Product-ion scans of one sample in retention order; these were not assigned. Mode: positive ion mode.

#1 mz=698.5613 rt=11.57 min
1) [619.521,1000]
2) [416.399,387]
3) [680.615,322]
4) [374.342,292]
5) [618.547,271]
6) [332.293,187]
7) [416.377,145]
8) [662.614,129]
9) [680.641,126]
10) [639.608,85]

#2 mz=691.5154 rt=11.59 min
1) [151.062,1000]
2) [691.515,827]
3) [332.296,80]
4) [374.338,57]
5) [673.650,47]
6) [413.259,45]
7) [381.388,29]
8) [110.035,23]
9) [150.074,16]

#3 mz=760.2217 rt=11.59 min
1) [665.597,1000]
2) [701.618,506]
3) [384.326,318]
4) [401.352,296]
5) [683.608,184]
6) [760.216,176]
7) [281.051,50]
8) [355.300,33]
9) [598.578,31]
10) [505.104,31]

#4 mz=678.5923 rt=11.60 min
1) [619.520,1000]
2) [151.062,955]
3) [416.386,746]
4) [549.486,515]
5) [661.426,251]
6) [152.066,188]
7) [374.343,165]
8) [661.457,141]
9) [291.240,135]
10) [177.108,122]

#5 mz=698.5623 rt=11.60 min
1) [619.519,1000]
2) [416.392,502]
3) [680.612,244]
4) [332.293,184]
5) [662.609,147]
6) [509.499,147]
7) [374.337,129]
8) [381.288,65]
9) [644.612,64]
10) [416.367,61]

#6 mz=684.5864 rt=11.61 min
1) [666.601,1000]
2) [667.615,703]
3) [386.340,389]
4) [385.329,353]
5) [384.320,288]
6) [648.653,272]
7) [648.626,251]
8) [402.350,236]
9) [401.352,199]
10) [341.015,197]

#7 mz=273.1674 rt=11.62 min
1) [273.170,1000]
2) [273.147,282]
3) [273.095,142]

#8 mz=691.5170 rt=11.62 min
1) [151.062,1000]
2) [691.509,786]
3) [110.035,47]
4) [150.076,15]
5) [606.577,15]

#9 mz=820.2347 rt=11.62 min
1) [80.051,1000]
2) [667.570,303]
3) [136.114,114]
4) [685.636,102]
5) [667.623,101]
6) [396.190,78]
7) [163.076,50]

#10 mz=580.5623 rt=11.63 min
1) [562.550,1000]
2) [580.566,462]
3) [324.319,271]
4) [256.267,125]
5) [298.307,72]
6) [562.508,49]
7) [46.070,42]
8) [338.342,19]

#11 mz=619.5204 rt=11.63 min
1) [416.383,1000]
2) [332.299,550]
3) [374.348,402]
4) [381.269,116]
5) [335.238,87]
6) [297.195,82]
7) [183.100,64]
8) [601.474,58]
9) [134.973,55]
10) [353.147,45]

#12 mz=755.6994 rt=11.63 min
1) [646.625,1000]
2) [456.416,640]
3) [682.665,446]
4) [646.667,344]
5) [384.327,337]
6) [737.699,317]
7) [755.708,304]
8) [682.645,289]
9) [737.669,234]
10) [664.652,190]

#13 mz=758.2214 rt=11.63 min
1) [758.222,1000]
2) [281.052,539]
3) [503.109,306]
4) [341.019,239]
5) [429.089,227]
6) [355.071,154]
7) [415.038,119]
8) [221.084,103]
9) [147.066,72]
10) [207.032,54]

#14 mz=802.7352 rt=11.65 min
1) [802.738,1000]
2) [102.128,954]
3) [667.601,777]
4) [703.625,537]
5) [701.618,383]
6) [666.597,239]
7) [665.630,239]
8) [402.363,209]
9) [685.632,151]
10) [665.602,119]

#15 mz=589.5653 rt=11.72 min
1) [589.569,1000]
2) [573.305,408]
3) [308.302,225]
4) [327.333,206]
5) [310.312,150]
6) [282.293,96]
7) [209.111,82]
8) [44.059,76]
9) [89.059,54]
10) [57.073,43]

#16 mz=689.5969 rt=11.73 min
1) [689.589,1000]
2) [386.332,142]
3) [384.332,133]
4) [386.351,124]
5) [654.597,81]
6) [649.597,49]
7) [403.385,39]
8) [667.587,38]
9) [604.549,36]
10) [387.354,29]

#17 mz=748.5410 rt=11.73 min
1) [667.606,1000]
2) [703.615,583]
3) [385.329,327]
4) [685.618,243]
5) [402.372,172]
6) [667.571,137]
7) [402.360,136]
8) [666.575,127]
9) [703.659,123]
10) [666.606,120]

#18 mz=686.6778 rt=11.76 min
1) [668.613,1000]
2) [386.340,526]
3) [387.344,284]
4) [641.597,245]
5) [403.370,199]
6) [358.309,152]
7) [385.331,127]
8) [669.627,118]
9) [402.357,117]
10) [384.322,117]

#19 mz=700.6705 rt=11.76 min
1) [665.596,1000]
2) [641.598,623]
3) [384.325,511]
4) [700.666,475]
5) [401.351,348]
6) [358.311,278]
7) [386.342,244]
8) [683.607,227]
9) [403.371,130]
10) [375.342,122]

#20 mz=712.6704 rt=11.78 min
1) [667.611,1000]
2) [663.584,520]
3) [386.342,489]
4) [712.668,469]
5) [663.555,219]
6) [681.651,195]
7) [403.372,182]
8) [667.668,179]
9) [695.631,169]
10) [649.651,156]

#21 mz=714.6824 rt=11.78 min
1) [714.680,1000]
2) [669.633,549]
3) [386.342,536]
4) [74.098,400]
5) [696.660,399]
6) [697.633,248]
7) [415.372,235]
8) [403.365,189]
9) [669.596,188]
10) [414.369,173]

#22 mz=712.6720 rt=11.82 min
1) [667.616,1000]
2) [703.630,497]
3) [712.664,482]
4) [386.342,442]
5) [384.324,281]
6) [401.355,179]
7) [403.368,176]
8) [649.646,165]
9) [681.646,89]
10) [387.343,74]

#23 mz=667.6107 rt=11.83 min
1) [667.616,1000]
2) [386.340,513]
3) [649.647,372]
4) [622.633,322]
5) [384.326,294]
6) [401.356,176]
7) [384.409,109]
8) [383.397,109]
9) [105.069,81]
10) [403.363,78]

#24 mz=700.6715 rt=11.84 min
1) [665.597,1000]
2) [384.324,449]
3) [401.355,406]
4) [641.599,367]
5) [386.342,250]
6) [358.314,213]
7) [375.335,133]
8) [683.596,120]
9) [682.589,98]
10) [700.678,85]

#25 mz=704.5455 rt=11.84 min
1) [704.546,1000]
2) [669.616,519]
3) [164.094,247]
4) [668.600,224]
5) [687.623,131]
6) [386.336,111]
7) [668.629,97]
8) [384.327,85]
9) [387.342,76]
10) [404.367,65]

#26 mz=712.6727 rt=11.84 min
1) [712.663,1000]
2) [667.619,891]
3) [386.342,681]
4) [704.625,352]
5) [401.350,349]
6) [704.663,316]
7) [403.368,276]
8) [704.535,255]
9) [484.468,221]
10) [384.322,206]

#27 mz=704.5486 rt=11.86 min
1) [704.544,1000]
2) [164.093,185]
3) [669.615,175]
4) [668.605,174]
5) [386.336,48]
6) [687.623,46]
7) [387.345,41]
8) [385.330,38]
9) [403.358,36]
10) [686.613,33]

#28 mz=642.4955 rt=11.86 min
1) [563.450,1000]
2) [358.310,977]
3) [387.359,606]
4) [318.282,520]
5) [387.339,510]
6) [386.338,509]
7) [360.322,461]
8) [359.323,461]
9) [359.304,428]
10) [602.555,398]

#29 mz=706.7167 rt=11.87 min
1) [647.636,1000]
2) [647.662,965]
3) [164.089,450]
4) [383.390,166]
5) [308.301,99]
6) [387.346,55]
7) [165.096,54]

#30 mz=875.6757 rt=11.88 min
1) [645.622,1000]
2) [681.643,938]
3) [663.644,426]
4) [875.674,240]
5) [195.035,205]
6) [645.663,132]
7) [381.383,120]
8) [576.489,61]
9) [646.633,32]
10) [604.519,28]

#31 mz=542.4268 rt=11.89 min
1) [525.409,1000]
2) [542.423,964]
3) [101.060,322]
4) [89.062,304]
5) [243.227,287]
6) [371.220,177]
7) [133.092,106]
8) [109.101,48]

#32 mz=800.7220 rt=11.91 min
1) [665.604,1000]
2) [701.627,931]
3) [665.581,553]
4) [401.362,527]
5) [384.323,407]
6) [683.626,398]
7) [800.716,306]
8) [800.728,113]
9) [687.617,95]
10) [683.569,84]

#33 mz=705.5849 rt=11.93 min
1) [164.093,1000]
2) [669.640,464]
3) [647.627,398]
4) [387.345,331]
5) [670.654,292]
6) [647.666,285]
7) [386.326,220]
8) [383.402,176]
9) [382.382,175]
10) [670.595,174]

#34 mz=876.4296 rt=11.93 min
1) [682.648,1000]
2) [646.629,743]
3) [386.339,646]
4) [876.425,534]
5) [664.643,233]
6) [414.366,184]
7) [667.612,156]
8) [401.360,151]
9) [384.304,118]
10) [384.332,118]

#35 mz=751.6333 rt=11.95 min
1) [751.632,1000]
2) [733.721,59]
3) [733.529,24]
4) [680.590,23]
5) [672.593,17]
6) [672.612,17]
7) [335.115,12]
8) [710.365,12]
9) [177.112,12]
10) [384.334,9]

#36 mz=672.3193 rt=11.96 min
1) [654.597,1000]
2) [647.456,557]
3) [133.067,505]
4) [163.077,459]
5) [344.332,435]
6) [358.314,355]
7) [372.312,302]
8) [107.046,275]
9) [655.599,240]
10) [637.285,237]

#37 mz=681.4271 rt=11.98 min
1) [645.626,1000]
2) [381.384,426]
3) [663.636,286]
4) [364.356,109]
5) [100.112,51]
6) [681.418,27]
7) [509.492,18]

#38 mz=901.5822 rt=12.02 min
1) [901.581,1000]
2) [591.250,333]
3) [623.266,311]
4) [869.602,133]
5) [869.544,70]
6) [833.472,69]
7) [869.572,53]
8) [622.256,45]
9) [531.252,41]
10) [591.283,29]

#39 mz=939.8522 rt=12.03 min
1) [639.584,1000]
2) [939.846,850]
3) [401.356,210]
4) [358.311,147]
5) [921.866,116]
6) [375.341,103]
7) [921.819,91]
8) [384.326,65]
9) [375.321,45]
10) [591.243,32]

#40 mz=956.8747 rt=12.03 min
1) [939.844,1000]
2) [639.580,856]
3) [358.308,154]
4) [401.353,135]
5) [384.325,105]
6) [921.817,81]
7) [921.860,71]
8) [375.328,69]
9) [665.596,25]
10) [939.936,25]

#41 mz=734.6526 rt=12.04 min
1) [681.592,1000]
2) [734.656,558]
3) [663.578,457]
4) [667.606,399]
5) [717.612,352]
6) [384.330,314]
7) [717.636,276]
8) [717.332,199]
9) [291.202,156]
10) [703.640,136]

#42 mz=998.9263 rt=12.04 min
1) [639.583,1000]
2) [939.841,961]
3) [998.920,540]
4) [921.834,312]
5) [981.847,236]
6) [939.897,163]
7) [401.354,158]
8) [358.307,132]
9) [384.326,104]
10) [681.624,77]

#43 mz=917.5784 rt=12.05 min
1) [917.575,1000]
2) [885.559,162]
3) [639.279,145]
4) [579.246,98]
5) [607.242,48]
6) [885.601,36]
7) [885.519,33]
8) [638.267,33]
9) [849.671,32]
10) [580.263,31]

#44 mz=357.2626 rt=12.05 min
1) [357.259,1000]
2) [89.063,106]

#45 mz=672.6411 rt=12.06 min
1) [655.628,1000]
2) [655.605,972]
3) [372.330,964]
4) [389.360,376]
5) [386.348,349]
6) [654.605,305]
7) [637.525,241]
8) [105.072,220]
9) [335.120,131]
10) [655.653,122]

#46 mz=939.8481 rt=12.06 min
1) [639.580,1000]
2) [939.847,669]
3) [401.355,137]
4) [375.335,133]
5) [358.314,126]
6) [921.837,120]
7) [384.325,112]
8) [637.568,24]
9) [921.790,19]
10) [372.317,17]

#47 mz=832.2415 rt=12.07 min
1) [832.234,1000]
2) [355.070,663]
3) [281.051,244]
4) [221.084,142]
5) [341.017,107]
6) [503.108,99]
7) [429.087,87]
8) [415.035,66]
9) [267.002,60]
10) [147.066,43]

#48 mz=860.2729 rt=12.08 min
1) [860.271,1000]
2) [666.662,494]
3) [648.640,226]
4) [701.623,111]
5) [647.647,95]
6) [195.035,85]
7) [160.131,83]
8) [158.155,82]
9) [724.587,75]
10) [665.633,72]

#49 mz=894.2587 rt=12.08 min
1) [80.051,1000]
2) [724.581,111]
3) [724.616,111]
4) [666.586,77]
5) [599.501,73]
6) [551.519,18]
7) [133.063,17]

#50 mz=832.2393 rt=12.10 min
1) [832.237,1000]
2) [355.070,673]
3) [281.050,270]
4) [221.084,140]
5) [341.017,101]
6) [429.089,91]
7) [415.038,83]
8) [503.104,74]
9) [266.999,60]
10) [147.066,42]

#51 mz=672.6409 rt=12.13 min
1) [655.616,1000]
2) [372.325,395]
3) [386.342,227]
4) [105.070,178]
5) [358.318,151]
6) [403.371,125]
7) [372.343,103]
8) [386.360,87]
9) [400.362,71]
10) [385.315,70]

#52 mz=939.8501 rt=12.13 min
1) [639.583,1000]
2) [939.844,644]
3) [401.349,250]
4) [358.306,226]
5) [921.828,187]
6) [375.344,134]
7) [384.332,121]
8) [665.607,72]
9) [384.321,55]
10) [921.782,34]

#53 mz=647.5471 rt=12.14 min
1) [647.551,1000]
2) [444.422,662]
3) [402.368,462]
4) [360.322,375]
5) [383.406,135]
6) [381.384,126]
7) [339.245,108]
8) [630.463,91]
9) [297.199,80]
10) [381.296,67]

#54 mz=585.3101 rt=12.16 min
1) [195.034,1000]
2) [116.965,241]
3) [585.318,183]
4) [301.270,95]
5) [134.978,88]
6) [450.201,73]
7) [133.065,63]
8) [163.073,61]
9) [382.318,54]
10) [335.126,50]

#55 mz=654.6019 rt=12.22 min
1) [636.584,1000]
2) [654.594,993]
3) [618.577,188]
4) [280.261,160]
5) [262.254,135]
6) [298.270,64]
7) [163.076,40]
8) [133.066,37]
9) [634.583,36]
10) [316.304,30]

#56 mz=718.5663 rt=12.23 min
1) [665.597,1000]
2) [701.617,510]
3) [384.326,420]
4) [401.353,351]
5) [683.607,224]
6) [355.300,50]
7) [367.299,22]
8) [105.071,19]
9) [682.586,15]
10) [131.086,15]

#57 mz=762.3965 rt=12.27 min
1) [667.606,1000]
2) [703.626,562]
3) [684.613,253]
4) [402.359,242]
5) [385.331,228]
6) [666.595,200]
7) [762.403,199]
8) [685.623,190]
9) [717.600,168]
10) [745.375,145]

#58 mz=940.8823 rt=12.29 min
1) [923.849,1000]
2) [639.583,685]
3) [667.618,501]
4) [940.887,280]
5) [923.812,259]
6) [386.342,220]
7) [375.338,177]
8) [667.579,175]
9) [640.586,171]
10) [358.315,161]

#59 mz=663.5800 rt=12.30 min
1) [663.577,1000]
2) [645.621,657]
3) [381.385,279]
4) [364.357,128]
5) [607.392,119]
6) [551.322,108]
7) [495.274,50]
8) [100.114,47]
9) [495.254,35]
10) [117.140,27]

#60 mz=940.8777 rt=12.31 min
1) [940.867,1000]
2) [923.859,887]
3) [639.582,796]
4) [667.609,625]
5) [401.351,418]
6) [666.592,362]
7) [923.829,334]
8) [667.640,333]
9) [384.326,312]
10) [386.342,276]

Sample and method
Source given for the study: unidentified soil organisms
MS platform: TripleTOF 5600
Method: positive mode, TripleTOF 5600
Material: soil
Title: Nitrogen deposition soil samples
Accession: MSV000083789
